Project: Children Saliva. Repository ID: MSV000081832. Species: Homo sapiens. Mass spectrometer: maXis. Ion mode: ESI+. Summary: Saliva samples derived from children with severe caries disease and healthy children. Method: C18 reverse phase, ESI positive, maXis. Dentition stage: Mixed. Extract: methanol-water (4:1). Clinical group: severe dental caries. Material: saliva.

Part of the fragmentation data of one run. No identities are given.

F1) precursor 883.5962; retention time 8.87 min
strong (>30%): 433.298 434.308 577.398
medium (5-30%): 129.113 179.002 194.996 213.010 221.200 224.988 229.000 231.209 238.970 239.002 255.003 256.977 283.121 309.081 311.079 325.076 329.117 360.927 385.227 411.185 435.296 477.270 495.286 536.970 578.394 579.360 580.402 721.495 722.496 863.532 864.542 865.532 881.803

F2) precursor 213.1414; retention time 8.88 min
strong (>30%): 213.142
medium (5-30%): 101.022 111.041 121.964 125.142 157.068 179.095 195.136 196.093 196.131 197.111
weak (<5%): 152.089

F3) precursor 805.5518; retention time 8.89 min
strong (>30%): 224.992 284.957 298.973 369.053 805.554
medium (5-30%): 147.123 165.994 180.003 181.123 195.148 222.083 234.190 239.002 256.976 281.051 286.953 300.950 314.968 330.997 355.074 356.068 361.015 383.076 402.991 415.048 476.025 494.196 533.397 535.383 569.245 638.355 737.459 746.592 784.634 802.609 802.886

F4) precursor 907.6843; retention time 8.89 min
strong (>30%): 433.300 601.488 602.491
medium (5-30%): 164.988 179.000 197.011 210.989 217.201 224.988 226.984 233.174 238.967 239.003 297.103 304.128 307.210 309.089 315.305 351.180 434.296 435.293 471.156 475.394 477.400 578.404 579.525 603.489 620.531 745.577 746.585 747.579 804.574 889.670 890.640 903.654 905.646

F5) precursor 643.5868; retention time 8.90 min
strong (>30%): 391.307 601.482 643.584
medium (5-30%): 111.113 121.013 123.009 137.009 139.023 153.003 171.015 228.999 373.294 374.298 392.305 393.299 414.325 602.489 603.492 625.584
weak (<5%): 101.070 120.995 162.969 164.986 179.003 194.994 213.009 249.090 267.147 267.193 341.216 408.313 417.275 460.275 532.316 542.380 626.567

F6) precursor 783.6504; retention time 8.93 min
strong (>30%): 178.999 194.998 281.108 533.384 783.650
medium (5-30%): 178.965 180.980 180.999 192.980 196.000 196.973 197.011 210.989 213.006 214.986 215.982 229.006 239.006 247.006 252.976 263.092 265.070 270.025 282.116 432.256 449.299 529.352 530.370 534.389 535.384 697.568 767.639 768.616 780.833 781.643 781.830

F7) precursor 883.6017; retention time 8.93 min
strong (>30%): 433.298 577.394
medium (5-30%): 147.118 179.001 195.994 213.002 226.985 239.007 240.008 252.984 255.006 263.097 269.005 270.999 307.223 324.100 325.079 351.182 425.204 434.297 435.299 436.298 495.286 509.293 578.399 579.392 721.503 722.502 747.368 843.973 863.529 864.532 865.534 881.581
weak (<5%): 170.133 239.044

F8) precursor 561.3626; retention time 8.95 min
strong (>30%): 357.158 359.166
medium (5-30%): 87.992 95.121 97.100 102.987 109.100 114.136 153.097 169.189 185.062 193.190 237.181 253.158 269.112 269.156 305.176 329.164 358.150 360.186 376.391 377.185 377.242 378.193 391.951 403.715 428.198 430.391 473.250 516.316 518.467 543.361 545.387 558.307 558.445 559.516

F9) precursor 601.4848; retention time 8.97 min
strong (>30%): 601.486
medium (5-30%): 164.986 179.000 180.002 180.985 194.995 197.012 210.990 213.007 229.001 249.077 281.106
weak (<5%): 181.999 182.985 182.996 195.995 196.973 197.974 198.009 198.990 212.972 214.013 214.985 220.025 230.994 247.015 265.069 267.089 268.092 282.099 283.052 283.087 297.097 351.199 435.272 599.431

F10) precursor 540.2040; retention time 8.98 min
strong (>30%): 282.278 537.577 540.205
medium (5-30%): 116.055 172.115 173.121 281.292 283.280 299.305 373.193 429.250 537.539 538.536 538.585
weak (<5%): 117.055 137.130 150.137 165.167 189.068 204.084 221.147 234.035 237.126 249.108 268.301 317.125 335.126 363.177 372.019 401.212 459.387 478.451 485.319 486.327 536.579 537.417

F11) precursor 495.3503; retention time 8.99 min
strong (>30%): 181.068 495.350
medium (5-30%): 120.996 182.074 191.145 206.166 237.131 238.133 289.183 309.152
weak (<5%): 111.115 119.089 137.004 139.021 141.073 147.082 164.118 167.180 171.013 173.136 179.049 187.148 191.102 220.086 222.077 233.152 235.078 236.086 249.133 268.319 310.150 311.152 327.170 328.216 439.281 493.303

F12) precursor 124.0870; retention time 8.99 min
strong (>30%): 124.087
weak (<5%): 105.953

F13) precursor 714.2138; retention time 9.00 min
strong (>30%): 714.211
medium (5-30%): 123.080 266.993 299.070 371.097 429.090 498.541 697.065 698.044 699.059 711.593 712.178 712.471 712.594
weak (<5%): 117.091 203.089 223.083 224.156 235.170 263.002 297.083 324.081 324.995 326.972 359.028 369.239 374.096 461.320 463.338 534.970 555.406 559.358 629.000 695.372 711.458 712.637

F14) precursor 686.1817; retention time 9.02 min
strong (>30%): 207.032 223.063 281.051 285.010 299.062 355.069 371.103 686.182
medium (5-30%): 208.032 224.066 225.044 226.047 239.092 265.019 267.000 268.997 282.053 297.082 298.083 300.057 341.029 356.070 357.068 359.025 372.099 373.094 429.088 430.092
weak (<5%): 191.001 251.969 283.055 287.004 360.032 432.074 445.112 667.624

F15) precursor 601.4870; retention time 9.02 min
strong (>30%): 179.000 601.486
medium (5-30%): 164.983 180.981 194.995 197.007 213.006 214.005 214.984 229.001 249.077 267.089 531.407
weak (<5%): 195.994 196.975 198.012 199.012 206.014 210.991 215.982 216.983 220.032 229.998 230.983 236.028 264.099 268.095 279.088 281.103 282.106 283.080 297.099 449.292 469.294 528.475 532.409

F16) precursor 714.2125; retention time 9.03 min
strong (>30%): 714.210
medium (5-30%): 115.115 180.150 193.051 193.105 195.003 207.038 209.036 225.041 226.043 227.017 237.074 241.160 263.041 281.050 286.104 287.001 299.070 341.015 343.018 351.343 355.074 361.025 386.788 401.229 401.999 406.099 448.088 462.327 608.982 710.745 711.158 711.593 712.189 712.590 712.650

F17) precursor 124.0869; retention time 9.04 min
strong (>30%): 124.087
weak (<5%): 105.953

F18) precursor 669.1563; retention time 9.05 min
strong (>30%): 355.071 356.070 371.102 643.586
medium (5-30%): 121.015 137.008 207.034 223.062 225.043 250.972 265.023 266.999 268.000 281.051 282.053 283.027 285.013 297.083 299.065 300.059 341.023 342.018 357.068 359.032 372.098 373.082 374.089 391.307 392.309 414.320 429.089 430.084 644.594 645.597
weak (<5%): 224.063 358.070

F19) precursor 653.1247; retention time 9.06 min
strong (>30%): 149.048 221.085 299.063 415.037 460.952 549.023 637.097 638.093 639.089 653.120
medium (5-30%): 167.055 168.057 222.091 223.066 225.044 239.094 240.098 265.022 281.055 282.049 300.059 326.966 341.015 344.982 345.979 401.000 416.034 461.947 462.953 475.007 475.999 477.010 478.961 479.976 550.016 640.093

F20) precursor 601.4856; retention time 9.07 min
strong (>30%): 179.000 601.486
medium (5-30%): 164.985 180.981 194.995 195.995 196.976 197.014 213.006 229.001 249.080 267.087
weak (<5%): 165.034 166.982 176.987 179.999 181.000 198.008 210.990 214.002 214.987 229.999 247.014 263.098 264.095 265.074 268.081 281.107 282.104 283.087 284.086 298.093 330.930 517.392 583.426 599.547

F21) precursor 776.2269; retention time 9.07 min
strong (>30%): 239.003 254.995 509.288 561.961 693.984 736.047 773.192 773.606 774.201 776.220
medium (5-30%): 176.088 210.082 240.000 252.981 270.988 324.087 325.045 326.963 339.100 355.076 384.951 415.029 424.199 460.937 479.986 491.117 493.269 510.297 594.927 682.997 699.047 759.067 772.671 773.669 774.543 774.618

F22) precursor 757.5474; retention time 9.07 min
strong (>30%): 239.003 255.000 509.293 757.543
medium (5-30%): 238.966 239.966 240.004 240.999 252.982 254.960 256.982 257.015 259.016 268.971 270.997 271.993 323.098 324.105 325.090 339.093 340.095 341.113 407.191 408.199 409.189 423.186 424.186 425.199 491.288 510.297 591.372 677.480 678.481 741.513 754.175 755.149

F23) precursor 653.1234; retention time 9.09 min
strong (>30%): 167.055 281.049 285.005 415.034 416.045 460.952 478.963 549.027 637.103 638.096 639.086 653.126
medium (5-30%): 147.065 171.018 177.098 191.181 207.027 209.088 221.076 239.097 263.090 299.064 300.058 312.024 326.973 355.068 359.027 361.020 367.982 416.091 462.966 475.007 477.018 550.016 570.425 636.367

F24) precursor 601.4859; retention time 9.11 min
strong (>30%): 601.485
medium (5-30%): 164.987 179.002 179.998 180.982 194.994 197.008 210.990 213.009 214.985 229.002 267.092
weak (<5%): 166.983 181.984 195.994 196.969 198.014 198.987 215.985 223.031 230.007 230.983 247.009 249.081 250.089 263.095 265.079 268.092 281.103 282.105 283.098 284.092 419.238 435.273 543.371 599.421

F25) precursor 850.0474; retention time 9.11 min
strong (>30%): 808.003 850.055
medium (5-30%): 655.981 675.992 809.000
weak (<5%): 87.095 129.073 164.962 175.137 226.912 233.928 235.978 239.005 248.889 282.047 317.931 328.964 337.926 372.099 388.986 399.031 409.935 471.942 543.955 543.996 583.423 591.503 593.494 621.611 676.985 793.710 807.913 808.366 810.001 847.583 847.755

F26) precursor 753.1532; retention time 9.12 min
strong (>30%): 753.157
medium (5-30%): 153.074 169.035 169.111 239.002 243.967 244.985 255.002 257.993 267.009 270.997 271.178 287.005 298.971 301.056 323.100 325.046 339.089 341.096 355.067 356.064 357.094 417.035 507.238 509.302 551.022 573.378 601.937 640.095 677.487 733.504 735.484 749.592 750.198 750.587 751.204

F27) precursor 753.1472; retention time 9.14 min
strong (>30%): 113.078 169.111 224.068 239.005 252.990 255.000 259.002 270.992 281.034 312.091 341.099 423.187 426.218 509.300 609.717 677.486 678.462 750.790 753.148
medium (5-30%): 157.156 161.116 224.983 239.960 254.012 281.115 283.248 289.254 332.962 423.251 429.168 493.102 509.339 511.296 531.405 749.566 750.661

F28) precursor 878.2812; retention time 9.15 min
strong (>30%): 355.068 878.285
medium (5-30%): 100.963 191.079 210.000 221.081 230.996 248.987 279.227 281.048 287.008 299.061 341.012 356.069 359.036 371.095 400.985 415.032 416.034 429.080 430.086 431.091 433.299 460.946 462.953 551.018 579.103 579.529 591.492 592.496 593.498 619.526 637.074 637.109 639.095 863.523

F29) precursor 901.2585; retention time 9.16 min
strong (>30%): 84.091 127.073 129.110 149.045 158.124 159.132 179.003 187.109 197.005 217.198 223.067 226.942 252.994 271.002 279.228 310.059 344.240 377.352 385.257 433.296 447.118 533.388 594.518 603.472 605.542 636.386 864.542 887.625 897.584 897.741 898.112 898.748 898.785 898.879 899.618 899.751

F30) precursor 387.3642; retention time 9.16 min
strong (>30%): 207.031 223.061 281.053 385.285 387.363
medium (5-30%): 149.050 210.011 225.021 225.053 227.015 259.236 297.086 298.089 299.058 320.334 339.346 355.060 385.252 385.331

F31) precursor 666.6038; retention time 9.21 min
strong (>30%): 391.307 643.583 644.592
medium (5-30%): 121.014 123.007 123.047 123.992 137.007 153.005 155.032 170.036 171.011 178.042 194.026 211.074 239.100 254.996 263.090 273.184 281.048 281.100 300.075 302.066 355.060 373.297 374.312 389.258 392.304 407.285 415.331 504.865 624.411 625.593 628.347 645.577 663.618

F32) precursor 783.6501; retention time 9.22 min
strong (>30%): 179.002 210.993 533.383 767.617 783.650
medium (5-30%): 178.964 180.003 180.978 181.980 194.997 196.973 197.008 198.993 213.002 214.010 214.987 229.001 229.999 236.026 239.010 263.099 281.105 312.961 386.837 431.275 449.289 529.359 531.355 534.368 672.431 697.536 701.581 768.643 780.845 781.630 781.835

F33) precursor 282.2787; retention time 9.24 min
strong (>30%): 282.283
medium (5-30%): 127.114 157.132 179.923 224.249 240.265

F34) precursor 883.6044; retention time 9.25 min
strong (>30%): 433.298 434.298
medium (5-30%): 129.110 147.063 179.002 199.185 219.102 223.096 238.928 238.966 239.002 265.072 281.124 286.006 323.094 335.170 341.104 352.184 394.186 435.292 509.299 561.364 565.502 577.397 578.395 579.385 580.385 635.397 721.495 722.508 723.497 724.489 843.970 880.395 881.740 883.614

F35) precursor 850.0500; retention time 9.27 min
strong (>30%): 808.000
medium (5-30%): 299.925 591.505 675.989 676.975 695.987 739.673 809.016 850.062
weak (<5%): 99.081 179.002 181.161 186.122 227.922 229.947 230.930 267.012 285.010 299.055 309.968 330.960 339.326 339.953 355.068 359.015 373.099 411.937 534.950 543.952 555.220 563.973 566.951 789.995 846.520 847.620 847.740

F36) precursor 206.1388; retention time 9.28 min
strong (>30%): 206.141
medium (5-30%): 76.076 113.061 134.085 170.120 183.998 188.121

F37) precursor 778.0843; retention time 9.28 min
strong (>30%): 693.992
medium (5-30%): 101.081 170.198 207.035 211.060 229.002 239.004 240.959 249.259 255.004 256.996 258.029 278.996 317.939 321.323 339.090 341.103 368.969 429.940 433.291 450.997 460.343 465.289 509.297 510.297 512.283 514.962 521.962 675.467 694.992 695.061 736.034 744.512 759.753 760.534 778.090

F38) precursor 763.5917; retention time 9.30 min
strong (>30%): 433.294 601.485 602.489
medium (5-30%): 194.997 197.009 229.003 239.004 240.007 240.967 240.998 241.029 249.081 255.000 256.974 257.014 327.095 409.181 425.196 426.193 434.297 481.384 509.295 510.296 511.299 577.376 593.384 603.482 661.462 677.482 678.486 745.578 746.583 747.576 759.553 760.544 761.564

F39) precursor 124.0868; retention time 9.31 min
strong (>30%): 124.087
weak (<5%): 105.954

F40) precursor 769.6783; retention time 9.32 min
strong (>30%): 769.674
medium (5-30%): 123.077 175.058 179.000 180.005 180.984 180.994 194.993 197.016 198.007 213.006 214.008 214.981 216.019 229.000 239.001 283.100 321.199 423.181 435.291 451.282 601.526 603.481 604.475
weak (<5%): 180.951 196.975 205.133 210.999 212.969 215.989 342.331 481.379 489.418 641.599 767.644 767.831
